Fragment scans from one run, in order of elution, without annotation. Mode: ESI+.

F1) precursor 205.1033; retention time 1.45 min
{"mz": [118.0759,143.0817,146.0699,115.0642,117.0703,130.0749,144.0893,170.0701,142.0752,132.0895,159.0991,91.0645,188.0791,119.0777,116.0678,155.0682,147.0739],
 "intensity": [1.00,0.54,0.50,0.30,0.27,0.25,0.24,0.21,0.21,0.17,0.12,0.10,0.09,0.06,0.05,0.04,0.04]}

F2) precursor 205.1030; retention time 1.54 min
{"mz": [118.0763,143.0822,146.0696,115.0653,117.0680,144.0892,132.0906,142.0743,130.0744,170.0696,188.0793,119.0795,159.1025,116.0682,91.0651,155.0701],
 "intensity": [1.00,0.52,0.50,0.36,0.27,0.25,0.20,0.19,0.19,0.16,0.06,0.06,0.06,0.06,0.05,0.04]}

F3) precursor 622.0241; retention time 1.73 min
{"mz": [622.0288,540.0066,475.9951,477.9910,455.9881,558.0161,331.9583,415.9773,393.9748,541.0054,413.9807,351.9658,290.9366,457.9889,267.9472,247.9380,309.9611,245.9458],
 "intensity": [1.00,0.16,0.05,0.05,0.05,0.05,0.04,0.03,0.03,0.03,0.02,0.02,0.02,0.01,0.01,0.01,0.01,0.01]}

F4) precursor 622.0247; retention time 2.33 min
{"mz": [622.0287,540.0076,477.9907,393.9741,475.9974,558.0192,455.9942,331.9594,413.9792,415.9775,541.0069,287.9507,457.9782,290.9344,351.9642,289.9511,269.9401,245.9435],
 "intensity": [1.00,0.22,0.08,0.05,0.05,0.04,0.04,0.03,0.03,0.03,0.02,0.02,0.02,0.02,0.02,0.02,0.02,0.02]}

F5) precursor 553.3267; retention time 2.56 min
{"mz": [244.1364,211.1525,147.0860,245.1398,183.1579,227.1086,212.1535,310.2146],
 "intensity": [1.00,0.26,0.13,0.11,0.10,0.07,0.05,0.04]}

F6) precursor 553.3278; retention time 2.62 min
{"mz": [244.1368,211.1521,147.0854,245.1391,183.1575,227.1103],
 "intensity": [1.00,0.23,0.12,0.11,0.10,0.05]}

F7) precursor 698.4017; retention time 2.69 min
{"mz": [312.1961,217.1268,211.1528,318.1719,183.1580,268.1707,528.3027,294.1874,313.1999,383.2326,365.2213,529.3079,199.1165,215.1471,482.2996,171.1192,218.1281,319.1741],
 "intensity": [1.00,0.59,0.55,0.46,0.29,0.26,0.26,0.24,0.17,0.16,0.10,0.09,0.09,0.08,0.08,0.08,0.07,0.07]}

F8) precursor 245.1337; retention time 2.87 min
{"mz": [154.0825,120.0915,153.0750,98.0694,103.0653,172.1205,245.1342,155.0877,121.0964,217.1415],
 "intensity": [1.00,0.60,0.21,0.15,0.14,0.13,0.08,0.05,0.05,0.05]}

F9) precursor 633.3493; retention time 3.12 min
{"mz": [211.1518,292.1347,293.1207,339.2061,183.1578,310.1465,520.2795,452.2845,242.1569,633.3574,294.1253,521.2838,212.1552,324.2323,247.1146,340.2072,311.1561,423.2218],
 "intensity": [1.00,0.90,0.81,0.74,0.64,0.64,0.40,0.27,0.24,0.18,0.17,0.16,0.15,0.14,0.14,0.13,0.10,0.10]}

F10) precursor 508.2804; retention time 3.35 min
{"mz": [229.1613,136.0858,337.2277,244.1720,217.1407,183.1572,365.2182,155.0909,252.1427,230.1631,233.1352,245.1385,249.1657,338.2321,261.1288,226.1616,366.2238,129.1109],
 "intensity": [1.00,0.64,0.53,0.48,0.40,0.30,0.28,0.27,0.25,0.17,0.16,0.15,0.15,0.14,0.12,0.10,0.10,0.09]}

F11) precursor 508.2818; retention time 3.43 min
{"mz": [337.2278,244.1717,217.1405,136.0854,365.2212,155.0908,183.1580,252.1396,233.1353,245.1441,240.1766,226.1608,261.1300,338.2307,120.0900,304.7018,484.2927,129.1128],
 "intensity": [1.00,0.76,0.73,0.55,0.49,0.40,0.35,0.34,0.28,0.24,0.21,0.21,0.18,0.17,0.16,0.13,0.11,0.10]}

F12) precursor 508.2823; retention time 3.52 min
{"mz": [337.2271,244.1725,217.1418,365.2205,136.0859,252.1408,155.0915,183.1577,233.1372,338.2315,245.1426,261.1287,240.1787,120.0923,484.2943,218.1438,304.6993,147.1227],
 "intensity": [1.00,0.75,0.58,0.52,0.47,0.41,0.34,0.33,0.25,0.23,0.20,0.16,0.16,0.15,0.15,0.10,0.10,0.09]}

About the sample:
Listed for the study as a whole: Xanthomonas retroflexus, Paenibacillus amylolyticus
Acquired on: microTOF LC
Preparation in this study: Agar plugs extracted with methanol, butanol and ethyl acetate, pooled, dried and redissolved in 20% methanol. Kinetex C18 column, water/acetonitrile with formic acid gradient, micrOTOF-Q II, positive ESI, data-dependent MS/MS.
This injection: extract: pooled methanol, butanol and ethyl acetate; time: 48 h; medium: 50% tryptic soy agar
Data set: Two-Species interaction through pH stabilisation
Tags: Metabolomics, Bacteria
Accession: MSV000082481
